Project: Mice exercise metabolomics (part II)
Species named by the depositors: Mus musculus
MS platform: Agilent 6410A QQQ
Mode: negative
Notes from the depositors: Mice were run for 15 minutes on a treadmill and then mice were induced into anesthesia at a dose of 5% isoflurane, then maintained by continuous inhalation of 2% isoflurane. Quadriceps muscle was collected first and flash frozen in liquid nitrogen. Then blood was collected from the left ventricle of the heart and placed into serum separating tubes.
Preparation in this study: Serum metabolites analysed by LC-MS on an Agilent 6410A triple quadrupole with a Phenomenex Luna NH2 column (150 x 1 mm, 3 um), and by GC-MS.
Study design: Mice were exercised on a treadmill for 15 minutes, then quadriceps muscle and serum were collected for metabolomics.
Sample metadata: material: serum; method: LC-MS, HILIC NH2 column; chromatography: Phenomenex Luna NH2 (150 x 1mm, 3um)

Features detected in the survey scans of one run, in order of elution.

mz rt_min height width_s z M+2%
347.095 34.11 9.2e2 70 - -
211.066 34.11 8.6e2 23 - -
274.053 34.14 1.6e3 7 - -
146.027 34.16 8.2e2 25 - -
195.038 34.21 8.1e2 14 - -
256.241 34.22 1.5e3 15 - -
331.106 34.22 8.8e2 19 - -
241.217 34.29 8.2e2 14 - -
173.961 34.29 8.1e2 9 - -
365.034 34.32 8.1e2 26 - -
177.044 34.36 1.3e3 23 - -
330.085 34.36 9.9e2 54 - -
285.049 34.36 8.1e2 20 - -
316.067 34.37 9.5e2 20 - -
241.222 34.37 8.0e2 8 - -
594.964 34.39 8.9e2 15 - -
234.005 34.44 9.6e2 9 - -
209.937 34.46 1.6e3 28 - -
262.067 34.47 9.3e2 20 - -
194.909 34.52 1.6e3 25 - -
330.976 34.54 8.8e2 26 - -
276.051 34.57 9.7e2 31 - -
287.912 34.59 1.1e3 16 - -
365.031 34.61 9.3e2 10 - -
331.100 34.61 8.3e2 8 - -
173.962 34.61 8.0e2 22 - -
208.071 34.64 2.2e3 9 - -
177.042 34.66 1.4e3 5 - -
250.045 34.66 9.6e2 14 - -
232.996 34.67 9.2e2 13 - -
195.035 34.71 8.1e2 17 - -
258.926 34.81 2.3e3 8 - -
388.134 34.82 8.3e2 31 - -
